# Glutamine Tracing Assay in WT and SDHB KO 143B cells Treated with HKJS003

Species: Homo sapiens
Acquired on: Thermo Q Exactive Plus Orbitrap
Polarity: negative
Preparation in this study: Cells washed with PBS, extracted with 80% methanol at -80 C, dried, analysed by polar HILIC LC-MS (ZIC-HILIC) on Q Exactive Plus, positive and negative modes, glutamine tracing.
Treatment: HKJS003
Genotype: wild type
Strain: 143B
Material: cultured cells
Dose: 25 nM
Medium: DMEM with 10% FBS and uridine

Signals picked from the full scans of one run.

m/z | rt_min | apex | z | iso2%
117.019 | 0.11 | 2.5e5 | - | -
119.035 | 0.11 | 6.1e4 | - | -
93.016 | 0.11 | 5.7e4 | - | -
186.157 | 0.13 | 5.3e4 | - | -
145.086 | 0.16 | 5.1e4 | - | -
126.055 | 0.18 | 5.3e4 | - | -
93.045 | 0.21 | 6.8e4 | - | -
94.003 | 0.23 | 2.6e5 | - | -
117.020 | 0.23 | 1.9e5 | - | -
76.987 | 0.23 | 1.7e5 | - | -
100.998 | 0.23 | 1.5e5 | - | -
104.024 | 0.23 | 1.5e5 | - | -
97.003 | 0.23 | 9.0e4 | - | -
106.044 | 0.23 | 8.1e4 | - | -
123.030 | 0.23 | 8.1e4 | - | -
79.029 | 0.23 | 7.3e4 | - | -
92.013 | 0.23 | 6.5e4 | - | -
137.071 | 0.23 | 6.4e4 | - | -
106.037 | 0.23 | 5.9e4 | - | -
217.073 | 0.23 | 5.8e4 | - | -
178.073 | 0.23 | 5.8e4 | - | -
119.048 | 0.23 | 5.6e4 | - | -
125.071 | 0.23 | 5.6e4 | - | -
121.003 | 0.23 | 5.3e4 | - | -
160.070 | 0.23 | 5.3e4 | - | -
207.088 | 0.23 | 5.2e4 | - | -
137.966 | 0.25 | 6.2e4 | - | -
95.060 | 0.30 | 6.2e4 | - | -
109.003 | 0.33 | 6.8e4 | - | -
117.020 | 0.40 | 2.2e5 | - | -
205.073 | 0.40 | 1.2e5 | - | -
177.041 | 0.40 | 1.2e5 | - | -
251.105 | 0.40 | 9.7e4 | - | -
218.104 | 0.40 | 9.2e4 | - | -
132.039 | 0.40 | 8.6e4 | - | -
170.046 | 0.40 | 8.5e4 | - | -
135.038 | 0.40 | 7.6e4 | - | -
190.062 | 0.40 | 7.1e4 | - | -
215.093 | 0.40 | 6.8e4 | - | -
189.041 | 0.40 | 6.7e4 | - | -
238.085 | 0.40 | 5.9e4 | - | -
199.098 | 0.40 | 5.8e4 | - | -
212.057 | 0.40 | 5.6e4 | - | -
231.100 | 0.40 | 5.6e4 | - | -
187.073 | 0.40 | 5.5e4 | - | -
226.085 | 0.40 | 5.1e4 | - | -
159.102 | 0.42 | 5.1e4 | - | -
280.983 | 0.45 | 5.1e4 | - | -
219.175 | 0.47 | 5.8e4 | - | -
200.173 | 0.50 | 6.3e4 | - | -
107.037 | 0.52 | 1.6e5 | - | -
237.089 | 0.52 | 1.1e5 | - | -
243.100 | 0.52 | 1.0e5 | - | -
154.061 | 0.52 | 8.3e4 | - | -
158.054 | 0.52 | 7.8e4 | - | -
251.105 | 0.52 | 7.0e4 | - | -
136.942 | 0.52 | 5.9e4 | - | -
227.105 | 0.52 | 5.7e4 | - | -
169.086 | 0.52 | 5.4e4 | - | -
84.019 | 0.52 | 5.4e4 | - | -
139.014 | 0.52 | 5.3e4 | - | -
152.082 | 0.52 | 5.1e4 | - | -
109.003 | 0.59 | 5.7e4 | - | -
117.020 | 0.62 | 1.2e5 | - | -
182.047 | 0.62 | 7.8e4 | - | -
115.029 | 0.62 | 7.8e4 | - | -
106.044 | 0.62 | 7.1e4 | - | -
108.032 | 0.62 | 6.3e4 | - | -
220.084 | 0.62 | 6.0e4 | - | -
118.004 | 0.62 | 5.5e4 | - | -
91.039 | 0.62 | 5.1e4 | - | -
119.043 | 0.64 | 5.2e4 | - | -
219.175 | 0.72 | 5.1e4 | - | -
107.037 | 0.74 | 1.3e5 | - | -
115.014 | 0.74 | 6.3e4 | - | -
201.089 | 0.74 | 5.5e4 | - | -
139.062 | 0.74 | 5.2e4 | - | -
160.070 | 0.74 | 5.1e4 | - | -
117.020 | 0.76 | 1.1e5 | - | -
147.055 | 0.76 | 6.9e4 | - | -
131.043 | 0.76 | 6.7e4 | - | -
169.123 | 0.79 | 6.1e4 | - | -
155.071 | 0.79 | 5.6e4 | - | -
225.089 | 0.84 | 2.2e5 | - | -
117.019 | 0.84 | 1.6e5 | - | -
239.105 | 0.84 | 1.5e5 | 1 | -
230.105 | 0.84 | 1.2e5 | - | -
243.100 | 0.84 | 1.2e5 | - | -
229.084 | 0.84 | 1.1e5 | - | -
241.084 | 0.84 | 1.1e5 | - | -
224.094 | 0.84 | 1.0e5 | - | -
226.073 | 0.84 | 9.5e4 | - | -
223.074 | 0.84 | 9.4e4 | - | -
151.070 | 0.84 | 8.4e4 | - | -
255.100 | 0.84 | 8.1e4 | - | -
232.084 | 0.84 | 7.8e4 | - | -
240.089 | 0.84 | 7.6e4 | - | -
242.105 | 0.84 | 7.5e4 | - | -
227.105 | 0.84 | 6.8e4 | - | -
230.068 | 0.84 | 6.8e4 | - | -
267.100 | 0.84 | 6.3e4 | - | -
253.084 | 0.84 | 6.1e4 | - | -
244.084 | 0.84 | 5.6e4 | - | -
137.071 | 0.86 | 6.8e4 | - | -
134.048 | 0.91 | 6.2e4 | - | -
173.118 | 0.93 | 6.1e4 | - | -
169.086 | 0.93 | 5.3e4 | - | -
325.168 | 0.96 | 5.2e4 | - | -
133.065 | 0.98 | 7.1e4 | - | -
164.071 | 1.01 | 5.8e4 | - | -
72.992 | 1.06 | 8.9e4 | - | -
178.073 | 1.06 | 6.1e4 | - | -
168.041 | 1.06 | 6.0e4 | - | -
192.089 | 1.06 | 5.3e4 | - | -
133.040 | 1.08 | 3.2e5 | - | -
111.055 | 1.08 | 3.1e5 | - | -
216.089 | 1.08 | 3.0e5 | - | -
123.019 | 1.08 | 3.0e5 | - | -
158.046 | 1.08 | 3.0e5 | - | -
165.077 | 1.08 | 2.9e5 | - | -
164.046 | 1.08 | 2.9e5 | - | -
214.073 | 1.08 | 2.9e5 | - | -
184.062 | 1.08 | 2.9e5 | - | -
135.030 | 1.08 | 2.9e5 | - | -
152.046 | 1.08 | 2.8e5 | - | -
138.030 | 1.08 | 2.7e5 | - | -
120.019 | 1.08 | 2.6e5 | - | -
117.020 | 1.08 | 2.6e5 | - | -
150.030 | 1.08 | 2.5e5 | - | -
201.078 | 1.08 | 2.5e5 | - | -
132.019 | 1.08 | 2.5e5 | - | -
156.056 | 1.08 | 2.4e5 | - | -
196.062 | 1.08 | 2.3e5 | - | -
155.035 | 1.08 | 2.2e5 | - | -
164.082 | 1.08 | 2.2e5 | - | -
191.057 | 1.08 | 2.2e5 | - | -
159.030 | 1.08 | 2.1e5 | - | -
166.061 | 1.08 | 2.1e5 | - | -
147.030 | 1.08 | 2.1e5 | - | -
160.062 | 1.08 | 1.9e5 | - | -
174.067 | 1.08 | 1.9e5 | - | -
191.093 | 1.08 | 1.9e5 | - | -
200.057 | 1.08 | 1.9e5 | - | -
211.073 | 1.08 | 1.8e5 | - | -
178.062 | 1.08 | 1.8e5 | - | -
104.024 | 1.08 | 1.7e5 | - | -
162.030 | 1.08 | 1.7e5 | - | -
158.035 | 1.08 | 1.7e5 | - | -
188.057 | 1.08 | 1.7e5 | - | -
185.046 | 1.08 | 1.6e5 | - | -
135.019 | 1.08 | 1.6e5 | - | -
205.073 | 1.08 | 1.6e5 | - | -
169.051 | 1.08 | 1.6e5 | - | -
143.035 | 1.08 | 1.5e5 | - | -
203.057 | 1.08 | 1.5e5 | - | -
176.046 | 1.08 | 1.5e5 | - | -
151.062 | 1.08 | 1.4e5 | - | -
115.014 | 1.08 | 1.4e5 | - | -
241.084 | 1.08 | 1.4e5 | - | -
255.100 | 1.08 | 1.4e5 | - | -
176.057 | 1.08 | 1.3e5 | - | -
153.030 | 1.08 | 1.3e5 | - | -
226.073 | 1.08 | 1.3e5 | - | -
232.084 | 1.08 | 1.3e5 | - | -
179.057 | 1.08 | 1.2e5 | - | -
229.084 | 1.08 | 1.2e5 | - | -
177.041 | 1.08 | 1.2e5 | - | -
199.062 | 1.08 | 1.2e5 | - | -
137.046 | 1.08 | 1.1e5 | - | -
79.029 | 1.08 | 1.1e5 | - | -
115.029 | 1.08 | 1.1e5 | - | -
189.041 | 1.08 | 1.1e5 | - | -
144.019 | 1.08 | 1.1e5 | - | -
190.062 | 1.08 | 1.1e5 | - | -
201.089 | 1.08 | 1.0e5 | - | -
227.105 | 1.08 | 1.0e5 | - | -
172.051 | 1.08 | 1.0e5 | - | -
117.045 | 1.08 | 9.5e4 | - | -
197.083 | 1.08 | 9.5e4 | - | -
154.061 | 1.08 | 9.2e4 | - | -
187.073 | 1.08 | 9.1e4 | - | -
119.035 | 1.08 | 9.1e4 | - | -
219.088 | 1.08 | 9.0e4 | - | -
139.014 | 1.08 | 8.6e4 | - | -
94.040 | 1.08 | 8.5e4 | - | -
212.057 | 1.08 | 8.4e4 | - | -
132.029 | 1.08 | 8.4e4 | - | -
215.093 | 1.08 | 8.4e4 | - | -
121.003 | 1.08 | 8.3e4 | - | -
176.094 | 1.08 | 8.3e4 | - | -
164.065 | 1.08 | 7.4e4 | - | -
123.067 | 1.08 | 7.4e4 | - | -
119.048 | 1.08 | 7.2e4 | - | -
71.013 | 1.08 | 6.9e4 | - | -
206.068 | 1.08 | 6.6e4 | - | -
139.062 | 1.08 | 6.5e4 | - | -
271.095 | 1.08 | 6.3e4 | - | -
85.003 | 1.08 | 6.2e4 | - | -
231.100 | 1.08 | 6.2e4 | - | -
215.105 | 1.08 | 6.1e4 | - | -
